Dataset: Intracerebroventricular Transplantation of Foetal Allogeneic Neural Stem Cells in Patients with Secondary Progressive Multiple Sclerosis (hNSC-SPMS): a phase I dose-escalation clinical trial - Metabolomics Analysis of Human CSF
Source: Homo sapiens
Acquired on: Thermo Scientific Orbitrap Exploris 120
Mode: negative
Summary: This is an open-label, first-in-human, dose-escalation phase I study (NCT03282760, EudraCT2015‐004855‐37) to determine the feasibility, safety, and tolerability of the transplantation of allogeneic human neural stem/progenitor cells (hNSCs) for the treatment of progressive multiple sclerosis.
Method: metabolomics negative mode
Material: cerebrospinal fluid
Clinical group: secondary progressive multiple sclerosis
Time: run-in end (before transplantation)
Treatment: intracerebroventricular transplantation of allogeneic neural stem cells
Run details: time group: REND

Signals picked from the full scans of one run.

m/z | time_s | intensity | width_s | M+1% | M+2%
393.2960 | 140 | 8.5e4 | 4 | - | -
114.9341 | 141 | 1.2e6 | 2 | - | -
509.0645 | 141 | 1.2e6 | 1 | - | -
333.2284 | 141 | 1.1e6 | 1 | - | -
559.2074 | 141 | 1.3e5 | 1 | - | -
535.4132 | 141 | 1.2e5 | 4 | - | -
356.2807 | 141 | 1.2e5 | 3 | - | -
117.0557 | 141 | 7.2e4 | 2 | - | -
485.0201 | 141 | 1.3e6 | 1 | 41 | 45
307.1945 | 141 | 2.4e5 | 4 | - | -
536.3808 | 141 | 2.4e5 | 6 | 39 | -
659.0270 | 141 | 1.3e5 | 3 | - | -
823.1142 | 141 | 7.2e4 | 3 | - | -
224.8034 | 141 | 6.6e4 | 2 | - | -
436.0410 | 141 | 1.1e6 | 1 | - | -
413.0157 | 141 | 1.0e6 | 1 | - | -
507.0308 | 141 | 9.4e5 | 1 | 38 | -
357.0135 | 141 | 6.0e5 | 2 | 19 | 27
806.1350 | 141 | 4.2e5 | 3 | 69 | 54
377.0391 | 141 | 3.9e5 | 1 | - | -
437.1277 | 141 | 3.3e5 | 1 | - | -
282.9952 | 141 | 3.3e5 | 1 | - | -
803.1603 | 141 | 2.5e5 | 2 | 49 | 44
451.0940 | 141 | 2.5e5 | 1 | - | -
416.0511 | 141 | 1.8e5 | 1 | - | -
454.2739 | 141 | 1.5e5 | 8 | - | -
702.5969 | 141 | 1.3e5 | 5 | - | -
284.2676 | 141 | 1.1e5 | 5 | - | -
653.4593 | 141 | 9.6e4 | 4 | - | -
678.5523 | 141 | 9.4e4 | 4 | - | -
443.2594 | 141 | 9.3e4 | 2 | - | -
590.3387 | 141 | 8.6e4 | 4 | - | -
439.0688 | 141 | 5.2e5 | 3 | - | -
441.0659 | 141 | 2.2e5 | 3 | - | -
670.1755 | 141 | 1.5e5 | 4 | - | -
613.5598 | 141 | 1.4e5 | 5 | - | -
881.0829 | 141 | 1.3e5 | 3 | 64 | -
793.1681 | 141 | 8.9e4 | 1 | - | -
389.0402 | 142 | 5.4e5 | 2 | - | -
515.0671 | 142 | 3.2e5 | 1 | - | -
593.4275 | 142 | 2.6e5 | 1 | - | -
491.3596 | 142 | 2.5e5 | 2 | - | -
517.0640 | 142 | 1.9e5 | 2 | - | -
237.0441 | 142 | 1.8e5 | 1 | - | -
579.1248 | 142 | 1.2e5 | 2 | - | -
391.1254 | 142 | 1.0e5 | 2 | - | -
519.1036 | 142 | 8.4e5 | 2 | 41 | 22
515.4501 | 142 | 7.9e5 | 1 | 38 | -
645.1305 | 142 | 6.5e5 | 3 | 49 | 63
672.1492 | 142 | 2.1e5 | 3 | 60 | -
588.3419 | 142 | 1.9e5 | 6 | - | -
512.3620 | 142 | 1.8e5 | 5 | - | -
135.8948 | 142 | 1.1e5 | 4 | - | -
485.2711 | 142 | 1.0e5 | 4 | - | -
721.1282 | 142 | 8.9e4 | 2 | - | -
126.9359 | 142 | 7.8e4 | 4 | - | -
313.2385 | 142 | 7.2e4 | 2 | - | -
785.0541 | 142 | 6.7e4 | 2 | - | -
523.0622 | 142 | 1.3e6 | 1 | 43 | 27
559.0390 | 142 | 4.6e5 | 1 | - | -
561.0356 | 142 | 2.8e5 | 1 | - | -
586.0579 | 142 | 2.6e5 | 2 | - | -
468.9885 | 142 | 1.8e5 | 1 | - | -
583.0289 | 142 | 9.5e4 | 2 | - | -
285.2436 | 142 | 9.8e4 | 2 | - | -
599.0603 | 143 | 1.1e6 | 1 | 34 | 28
635.0369 | 143 | 9.9e5 | 1 | - | -
637.0337 | 143 | 7.4e5 | 1 | 36 | -
595.1018 | 143 | 5.4e5 | 3 | 54 | 32
445.1124 | 143 | 1.1e5 | 3 | - | -
121.0295 | 143 | 8.6e4 | 4 | - | -
409.2727 | 143 | 1.3e6 | 1 | 31 | 40
434.3204 | 143 | 6.6e5 | 1 | - | -
419.3016 | 143 | 3.1e5 | 3 | - | -
147.9589 | 143 | 1.3e5 | 8 | - | -
211.0464 | 144 | 1.1e6 | 1 | - | -
169.0344 | 144 | 8.9e5 | 1 | - | -
300.0258 | 144 | 8.7e5 | 2 | - | -
297.1531 | 144 | 5.9e5 | 11 | - | -
359.0475 | 144 | 5.8e5 | 1 | - | -
247.0440 | 144 | 5.3e5 | 1 | - | -
465.3074 | 144 | 4.4e5 | 6 | - | -
275.0545 | 144 | 3.2e5 | 4 | - | -
649.0892 | 144 | 2.9e5 | 1 | - | -
282.9951 | 144 | 2.8e5 | 2 | - | -
312.1722 | 144 | 2.7e5 | 8 | - | -
103.0401 | 144 | 2.4e5 | 7 | - | -
115.0037 | 144 | 2.0e5 | 5 | - | -
701.5392 | 144 | 1.8e5 | 1 | - | -
612.3316 | 144 | 1.2e5 | 2 | - | -
239.0773 | 144 | 7.6e5 | 6 | - | -
136.8632 | 144 | 5.3e5 | 4 | - | -
297.2435 | 144 | 3.0e5 | 3 | - | -
129.0558 | 144 | 2.9e5 | 2 | - | -
779.5167 | 144 | 2.7e5 | 2 | - | -
112.9550 | 144 | 2.6e5 | 11 | - | -
74.9900 | 144 | 2.4e5 | 3 | - | -
167.0200 | 144 | 2.0e5 | 4 | - | -
112.9993 | 144 | 1.9e5 | 2 | - | -
393.1043 | 144 | 1.9e5 | 2 | - | -
405.3043 | 144 | 1.4e5 | 7 | - | -
73.0114 | 144 | 1.4e5 | 1 | - | -
84.9512 | 144 | 1.3e5 | 4 | - | -
407.2568 | 144 | 1.3e6 | 1 | - | -
92.0216 | 144 | 6.0e5 | 1 | - | -
593.3730 | 144 | 3.7e5 | 4 | - | -
441.2629 | 144 | 2.8e5 | 13 | - | -
159.9393 | 144 | 2.6e5 | 11 | - | -
549.2895 | 144 | 1.9e5 | 4 | - | -
142.0203 | 144 | 1.2e5 | 2 | - | -
533.3518 | 144 | 5.1e5 | 4 | 47 | -
93.0205 | 144 | 2.7e5 | 5 | - | -
589.3360 | 144 | 2.5e5 | 7 | - | -
103.0037 | 144 | 2.3e5 | 3 | - | -
503.0652 | 145 | 1.3e6 | 1 | - | -
74.9907 | 145 | 9.9e5 | 4 | - | -
725.1424 | 145 | 9.4e5 | 3 | - | -
445.0848 | 145 | 7.4e5 | 1 | - | -
93.0189 | 145 | 6.4e5 | 3 | - | -
136.8631 | 145 | 4.9e5 | 1 | - | -
733.1744 | 145 | 3.1e5 | 5 | - | -
92.0216 | 145 | 1.1e6 | 1 | - | -
243.0533 | 145 | 3.5e5 | 2 | - | -
751.1639 | 145 | 3.1e5 | 3 | - | -
93.0013 | 145 | 3.1e5 | 4 | - | -
747.1169 | 145 | 3.1e5 | 2 | - | -
410.2762 | 145 | 2.4e5 | 2 | - | -
617.4820 | 145 | 1.3e5 | 4 | - | -
581.1040 | 145 | 1.3e6 | 1 | 42 | 37
539.0933 | 145 | 1.0e6 | 2 | 45 | 33
585.0989 | 145 | 9.9e5 | 1 | 33 | -
657.0293 | 145 | 9.4e5 | 1 | - | -
531.0465 | 145 | 7.8e5 | 1 | - | -
232.9247 | 145 | 5.4e5 | 1 | - | -
467.0538 | 145 | 4.4e5 | 1 | - | -
242.0599 | 145 | 4.4e5 | 4 | - | -
305.9637 | 145 | 4.2e5 | 1 | - | -
663.0565 | 145 | 2.6e5 | 2 | - | -
638.0339 | 145 | 7.1e5 | 2 | 47 | -
387.0608 | 145 | 5.0e5 | 1 | - | -
527.2533 | 145 | 1.4e5 | 10 | - | -
783.0926 | 146 | 2.8e5 | 3 | - | -
167.0475 | 146 | 2.0e5 | 2 | - | -
321.0628 | 146 | 1.6e5 | 4 | - | -
423.3059 | 146 | 1.1e5 | 2 | - | -
445.3535 | 146 | 9.3e5 | 3 | 29 | -
317.0723 | 146 | 7.0e5 | 3 | - | -
92.0216 | 146 | 6.9e5 | 2 | - | -
745.1186 | 146 | 6.5e5 | 2 | 60 | -
92.0254 | 146 | 4.8e5 | 3 | - | -
136.8632 | 146 | 4.4e5 | 1 | - | -
421.3091 | 146 | 4.3e5 | 2 | - | -
781.0949 | 146 | 3.5e5 | 3 | - | -
583.0291 | 146 | 3.2e5 | 1 | - | -
611.3836 | 146 | 2.7e5 | 9 | - | -
357.0682 | 146 | 1.5e5 | 1 | - | -
309.1744 | 146 | 1.3e5 | 5 | - | -
250.1448 | 146 | 1.3e6 | 1 | - | -
409.2725 | 146 | 1.3e6 | 1 | - | -
205.1597 | 146 | 1.2e6 | 1 | - | -
731.0665 | 146 | 1.1e6 | 3 | 66 | 59
505.0516 | 146 | 7.4e5 | 4 | - | -
857.0929 | 146 | 4.7e5 | 2 | 70 | -
726.1787 | 146 | 3.5e5 | 3 | - | -
726.1416 | 146 | 3.4e5 | 3 | - | -
655.0683 | 146 | 3.2e5 | 2 | 49 | -
661.0252 | 146 | 2.8e5 | 2 | - | -
507.0494 | 146 | 2.4e5 | 1 | - | -
785.0534 | 146 | 2.3e5 | 2 | - | -
469.2925 | 146 | 2.2e5 | 5 | - | -
761.1487 | 146 | 1.1e5 | 1 | - | -
315.0580 | 147 | 1.3e6 | 3 | - | -
662.0554 | 147 | 7.1e5 | 1 | - | -
300.0258 | 147 | 6.0e5 | 1 | - | -
450.2709 | 147 | 2.9e5 | 1 | - | -
822.1163 | 147 | 2.1e5 | 1 | - | -
821.1161 | 147 | 1.9e5 | 5 | - | -
953.1225 | 147 | 1.8e5 | 2 | - | -
481.3022 | 147 | 1.3e5 | 2 | - | -
657.0296 | 147 | 7.1e5 | 1 | 68 | 98
316.0572 | 147 | 3.9e5 | 2 | - | -
446.2422 | 147 | 2.1e5 | 7 | - | -
112.9993 | 147 | 1.8e5 | 2 | - | -
537.1142 | 147 | 1.3e5 | 3 | - | -
483.0409 | 147 | 5.8e5 | 1 | - | -
161.0455 | 147 | 2.2e5 | 10 | - | -
602.1062 | 147 | 1.9e5 | 2 | - | -
361.0269 | 147 | 1.6e5 | 1 | - | -
509.2612 | 147 | 1.5e5 | 2 | - | -
101.0244 | 147 | 1.4e5 | 6 | - | -
160.0377 | 147 | 1.4e5 | 9 | - | -
845.6364 | 147 | 1.2e5 | 2 | - | -
573.0909 | 147 | 1.1e6 | 3 | 41 | 49
433.0665 | 147 | 1.0e6 | 1 | 33 | -
523.0622 | 147 | 8.9e5 | 2 | 47 | -
228.9661 | 147 | 6.2e5 | 1 | - | -
78.9189 | 147 | 5.9e5 | 53 | - | -
445.0849 | 147 | 4.6e5 | 1 | - | -
302.0051 | 147 | 4.4e5 | 1 | - | -
433.0120 | 147 | 4.3e5 | 2 | - | -
